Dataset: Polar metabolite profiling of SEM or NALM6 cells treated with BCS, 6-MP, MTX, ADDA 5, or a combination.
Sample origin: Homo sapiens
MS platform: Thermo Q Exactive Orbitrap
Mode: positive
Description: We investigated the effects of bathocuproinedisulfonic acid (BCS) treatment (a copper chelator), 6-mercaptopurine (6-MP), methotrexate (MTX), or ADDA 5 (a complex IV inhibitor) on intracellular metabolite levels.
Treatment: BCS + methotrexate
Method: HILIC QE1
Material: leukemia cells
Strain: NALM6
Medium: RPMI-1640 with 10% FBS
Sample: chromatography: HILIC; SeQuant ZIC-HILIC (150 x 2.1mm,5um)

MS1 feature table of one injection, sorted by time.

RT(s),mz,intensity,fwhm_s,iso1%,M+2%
70,459.415,5.6e4,15,-,-
70,190.108,5.0e4,13,-,-
70,244.932,4.8e4,10,-,-
72,98.047,1.2e5,23,-,-
72,124.732,1.2e5,37,-,-
72,182.190,9.8e4,45,-,-
72,162.055,9.2e4,62,-,-
72,146.056,8.9e4,10,-,-
72,160.071,8.2e4,39,-,-
72,181.072,8.0e4,18,-,-
72,415.389,7.9e4,11,-,-
72,477.166,7.4e4,16,-,-
72,177.077,7.2e4,10,-,-
72,142.123,6.7e4,29,-,-
72,195.076,6.1e4,11,-,-
72,240.180,5.6e4,15,-,-
72,113.034,5.5e4,10,-,-
72,184.072,4.9e4,21,-,-
74,196.119,5.3e5,41,-,-
74,178.108,4.8e5,42,-,-
74,124.096,4.7e5,10,-,-
74,197.103,2.3e5,41,-,-
74,163.050,2.2e5,62,-,-
74,104.107,2.0e5,8,-,-
74,141.077,1.2e5,38,-,-
74,126.055,1.1e5,65,-,-
74,166.050,7.9e4,8,-,-
74,162.076,7.0e4,11,-,-
75,114.066,7.9e5,52,-,-
75,124.123,6.4e5,16,-,-
75,155.092,6.1e5,52,-,-
75,137.082,5.4e5,45,-,-
75,115.050,3.4e5,67,-,-
75,161.082,2.2e5,44,-,-
75,99.068,2.0e5,15,-,-
75,84.055,1.6e5,24,-,-
75,100.082,1.6e5,24,-,-
75,158.092,1.6e5,25,-,-
75,124.112,1.6e5,10,-,-
75,151.097,1.5e5,28,-,-
75,165.077,1.3e5,26,-,-
75,503.230,1.0e5,70,-,-
75,186.095,8.7e4,22,-,-
75,219.135,7.4e4,31,-,-
75,187.180,7.4e4,13,-,-
75,170.096,7.1e4,59,-,-
77,91.050,1.4e5,36,-,-
77,167.045,9.9e4,52,-,-
79,124.049,2.6e5,19,-,-
80,184.108,8.3e4,21,-,-
82,169.097,5.3e4,13,-,-
83,167.092,5.0e5,57,-,-
83,202.108,2.4e5,42,-,-
83,142.061,2.4e5,32,-,-
83,152.082,2.2e5,8,-,-
83,139.098,1.7e5,27,-,-
83,183.087,1.7e5,29,-,-
83,136.087,1.6e5,26,-,-
83,195.087,1.5e5,21,-,-
83,169.108,1.5e5,16,-,-
83,154.061,1.5e5,68,-,-
83,153.066,1.2e5,52,-,-
83,164.082,1.2e5,48,-,-
83,186.087,1.2e5,10,-,-
83,182.092,1.1e5,32,-,-
83,194.103,9.1e4,19,-,-
83,141.089,8.1e4,18,-,-
83,220.119,8.0e4,30,-,-
83,176.082,7.6e4,32,-,-
83,88.021,6.7e4,13,-,-
83,159.076,6.6e4,15,-,-
83,243.135,6.4e4,13,-,-
83,196.060,5.6e4,13,-,-
85,76.039,8.0e5,11,-,-
85,122.071,5.6e5,19,-,-
85,74.060,3.1e5,70,-,-
85,149.056,7.2e4,34,-,-
85,243.056,6.4e4,8,-,-
85,279.101,6.0e4,42,-,-
85,72.044,4.8e4,15,-,-
87,125.093,2.1e5,23,-,-
87,90.055,8.1e4,70,-,-
88,124.078,4.0e5,8,-,-
88,396.998,6.6e4,24,-,-
90,87.092,4.6e5,6,-,-
90,124.125,3.6e5,8,-,-
90,124.097,3.5e5,26,-,-
90,119.081,3.3e5,16,-,-
90,525.280,1.1e5,36,-,-
90,244.932,9.2e4,19,-,-
90,86.084,8.9e4,10,-,-
90,171.087,8.8e4,49,-,-
90,216.196,8.5e4,39,-,-
90,764.572,7.8e4,10,-,-
90,124.065,7.7e4,18,-,-
90,308.167,6.6e4,16,-,-
91,73.076,6.6e5,6,-,-
91,112.087,5.0e5,15,-,-
91,97.076,3.2e5,6,-,-
91,113.071,2.8e5,73,-,-
